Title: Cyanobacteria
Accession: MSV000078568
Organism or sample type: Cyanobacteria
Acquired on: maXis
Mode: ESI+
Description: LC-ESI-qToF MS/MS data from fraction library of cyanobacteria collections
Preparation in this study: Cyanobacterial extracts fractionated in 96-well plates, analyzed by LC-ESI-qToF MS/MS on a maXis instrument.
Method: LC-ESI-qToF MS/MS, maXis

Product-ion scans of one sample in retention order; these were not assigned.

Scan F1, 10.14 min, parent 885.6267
158.9645	6
222.9210	5
226.9542	10
411.4765	6
413.2656	44
414.2693	12
415.2708	7
493.3318	5
494.5616	15
495.2995	100
495.5623	11
496.2994	35
497.3015	14
883.5800	6

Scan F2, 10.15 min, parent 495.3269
135.1145	20
158.9655	21
226.9487	100
227.0527	21
242.2451	23
357.9910	21
414.2608	30
418.3441	20
439.2085	20
453.7929	21
476.3246	26
483.1425	20
492.5586	31
493.3540	28

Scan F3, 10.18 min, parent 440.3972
111.0741	7
139.1467	8
148.0933	19
149.0240	8
360.0807	7
366.3314	17
380.3499	100
381.3558	11
382.3544	16
383.7015	7
398.3683	11
399.3580	8
408.3453	19
438.2408	8

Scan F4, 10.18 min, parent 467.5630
149.0288	44
157.1048	43
194.0597	44
214.2616	48
252.8738	41
323.2037	47
357.2763	49
399.1204	44
400.1668	42
448.8254	42
451.7945	45
457.1363	49
464.3566	100
465.3581	66

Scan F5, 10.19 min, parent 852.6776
158.9602	8
173.0649	6
187.0983	6
337.8135	8
381.3504	5
402.3372	12
402.3755	6
414.2231	11
444.8706	7
462.3544	100
463.3546	34
464.3582	8
489.3488	5
850.5637	6

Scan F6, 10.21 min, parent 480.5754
135.1240	79
173.0755	78
241.0860	78
242.2834	95
243.9374	88
256.3037	95
320.1555	93
377.1801	86
438.3397	79
444.3086	100
476.0476	84
477.4209	93
478.3274	95
478.7830	98

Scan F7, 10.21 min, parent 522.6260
135.0061	75
177.1287	75
252.8771	92
270.3152	100
304.9803	71
328.8496	93
348.2492	71
385.1769	78
386.1541	83
423.1992	86
438.1380	73
451.3687	81
485.2982	76
520.5740	98

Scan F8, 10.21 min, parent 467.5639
172.1185	39
235.1303	100
242.2796	44
253.0481	57
265.9550	96
270.3189	40
308.7667	46
324.1923	46
325.3616	40
333.9547	39
464.3577	100
464.4123	41
465.3245	46
465.9146	43

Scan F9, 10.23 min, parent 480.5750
157.9868	68
196.0725	50
219.2137	68
225.1111	57
228.2695	67
256.3070	61
333.2205	86
385.8180	50
414.8030	63
418.3248	53
432.3874	65
477.3248	43
478.3239	100

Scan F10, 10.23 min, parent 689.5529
216.9212	44
226.9489	100
245.9342	42
248.9428	43
345.2104	47
371.1668	39
420.8748	57
445.3331	43
452.4383	42
453.3235	40
459.2926	47
488.7684	57
634.4387	40
687.5019	88

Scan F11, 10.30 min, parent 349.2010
157.9844	51
201.0083	34
332.2587	43
347.1281	32
347.2532	100
347.3477	39

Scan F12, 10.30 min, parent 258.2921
227.1434	100
250.8685	98
256.1415	86
256.2587	55
256.2965	82

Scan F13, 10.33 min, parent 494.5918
158.9589	47
203.9082	46
226.9487	82
270.2956	50
288.9204	48
294.9398	50
345.0185	48
358.2258	44
427.2876	63
438.2595	53
452.4853	45
453.4680	44
455.3523	73
492.5487	100

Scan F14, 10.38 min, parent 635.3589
158.9622	76
226.9492	100
362.9244	71
430.9150	47
459.2198	69
462.2409	35
498.8959	59
561.2869	100
562.2928	38
563.2983	68
565.3007	35
607.2767	29
633.4283	32
633.4710	47

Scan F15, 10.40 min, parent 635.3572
158.9620	22
226.9489	100
294.9376	19
362.9251	65
363.9259	20
364.9223	19
430.9115	73
498.8970	18
561.2833	81
562.2857	63
563.3000	18
608.3203	15
632.4637	20
633.4326	32

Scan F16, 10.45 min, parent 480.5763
129.9866	72
149.1284	70
226.9501	100
270.3089	69
287.7881	62
338.1831	78
339.1619	78
376.1870	58
399.2516	68
439.1410	97
441.3225	85
441.3582	82
477.3406	93
478.3369	65

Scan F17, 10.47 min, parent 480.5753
123.0031	67
142.9330	64
226.9450	100
235.1227	79
241.0916	60
316.1539	68
343.1270	67
411.0931	64
437.3352	100
441.2981	64
444.2448	65
449.0820	64
477.3403	97
478.9170	85

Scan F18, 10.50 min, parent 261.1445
101.9198	72
127.0378	72
153.0033	53
194.8618	65
216.1449	54
258.2861	62
259.0767	100
259.1248	65
259.2135	43
259.2819	53

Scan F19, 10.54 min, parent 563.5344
90.9060	25
158.9601	55
226.9514	61
294.9402	36
362.9222	56
398.9060	27
408.8614	25
430.9153	100
431.9361	24
481.2685	25
529.3362	38
535.2701	33
561.2101	25
561.3611	33

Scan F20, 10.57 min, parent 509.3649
226.9436	60
279.1898	73
306.8929	49
371.1598	33
439.1542	42
441.2930	79
442.2974	36
465.3625	77
506.3758	33
507.3146	100
507.3766	50
507.8036	84

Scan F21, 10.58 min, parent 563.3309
226.9477	100
294.9363	33
362.9273	45
430.9143	33
435.2484	44
447.2141	57
461.2308	45
462.2376	31
463.2236	26
498.9020	24
535.2808	58
536.2687	24
561.3276	24
561.3852	26

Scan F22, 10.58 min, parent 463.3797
158.9582	47
158.9885	45
169.1620	67
177.1096	41
194.1258	51
213.0916	56
226.9521	86
260.9279	42
265.1403	47
331.1663	53
399.1832	43
420.0553	58
434.3208	47
461.3386	100

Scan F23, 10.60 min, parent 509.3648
158.9637	28
207.1709	37
226.9482	76
248.8670	20
279.1910	74
280.1971	24
306.8951	28
376.1559	22
441.2964	71
465.3744	66
466.3728	24
488.4089	21
507.3271	100
507.8031	28

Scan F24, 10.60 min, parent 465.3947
158.9637	12
200.9569	14
214.1246	14
226.9523	37
265.9677	15
271.3175	13
373.2165	23
399.1957	13
438.1666	13
445.3700	14
462.3492	13
463.2793	33
463.3531	100
463.7821	15

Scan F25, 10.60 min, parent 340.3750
107.9644	77
268.8480	65
282.2873	58
302.1191	75
302.9015	58
315.1782	88
338.0877	72
338.3405	100

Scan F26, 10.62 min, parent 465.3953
127.1454	8
158.9630	26
200.9597	8
226.9473	25
293.1759	7
330.9204	7
392.3853	8
419.4075	7
447.3968	8
462.3509	10
462.5006	8
463.2784	74
463.3525	100
463.7775	33

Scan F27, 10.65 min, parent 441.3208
79.9707	11
137.1253	11
158.9685	10
207.0599	14
220.9462	10
230.1188	10
275.1102	10
307.2202	18
317.1702	13
401.2801	10
438.4991	31
439.1581	10
439.2825	16
439.5009	100

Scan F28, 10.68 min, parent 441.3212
214.2540	12
226.9483	15
229.1508	12
261.1242	14
273.1004	12
303.1161	15
306.8853	12
371.1505	13
404.2736	14
438.2338	23
438.5007	100
439.3244	13
439.3499	15
439.5023	75

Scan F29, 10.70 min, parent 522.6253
177.1144	40
184.8869	100
202.8944	51
252.8713	96
254.2841	40
270.3174	76
327.8395	40
351.3384	40
388.8489	87
441.2886	65
482.3603	42
508.5579	53
519.8768	41
520.5793	57

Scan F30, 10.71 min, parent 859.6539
158.9647	10
184.8935	6
226.9503	14
228.9613	6
320.8558	10
346.2869	6
362.9188	8
438.5028	21
439.5050	13
441.2940	100
442.3017	26
443.3019	7
728.8043	10
778.4991	6
